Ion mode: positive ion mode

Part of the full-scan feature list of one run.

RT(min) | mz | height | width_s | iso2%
3.85 | 652.729 | 1.5e4 | 2 | -
3.85 | 503.536 | 1.5e4 | 3 | -
3.85 | 525.297 | 1.4e4 | 2 | -
3.85 | 676.731 | 1.3e4 | 2 | -
3.85 | 678.387 | 9.2e3 | 2 | -
3.85 | 510.288 | 8.5e3 | 2 | -
3.85 | 513.290 | 8.3e3 | 1 | -
3.85 | 504.783 | 7.1e3 | 1 | -
3.86 | 673.066 | 5.4e4 | 2 | -
3.86 | 673.737 | 3.3e4 | 3 | -
3.86 | 509.809 | 3.2e4 | 2 | -
3.86 | 523.559 | 2.0e4 | 2 | -
3.86 | 674.711 | 1.2e4 | 2 | -
3.86 | 489.799 | 7.9e3 | 1 | -
3.86 | 693.052 | 7.5e3 | 2 | -
3.86 | 518.584 | 3.4e4 | 2 | -
3.86 | 519.822 | 3.2e4 | 2 | -
3.86 | 518.810 | 2.6e4 | 2 | -
3.86 | 514.542 | 1.5e4 | 3 | -
3.86 | 667.738 | 1.4e4 | 2 | -
3.86 | 691.402 | 1.1e4 | 2 | -
3.86 | 524.301 | 1.0e4 | 2 | -
3.86 | 679.760 | 9.5e3 | 2 | -
3.86 | 681.075 | 6.9e3 | 2 | -
3.87 | 520.561 | 7.4e4 | 1 | -
3.87 | 513.827 | 7.1e4 | 2 | -
3.87 | 513.577 | 7.1e4 | 2 | -
3.87 | 514.811 | 5.5e4 | 2 | -
3.87 | 515.063 | 5.4e4 | 2 | -
3.87 | 687.740 | 4.5e4 | 2 | -
3.87 | 678.756 | 4.2e4 | 2 | -
3.87 | 679.099 | 4.0e4 | 3 | -
3.87 | 520.813 | 3.9e4 | 1 | -
3.87 | 521.549 | 2.5e4 | 2 | -
3.87 | 534.563 | 2.2e4 | 1 | -
3.87 | 534.812 | 2.2e4 | 2 | -
3.87 | 535.804 | 2.2e4 | 1 | -
3.87 | 520.043 | 2.1e4 | 2 | -
3.87 | 680.743 | 1.8e4 | 2 | -
3.87 | 689.383 | 1.5e4 | 1 | -
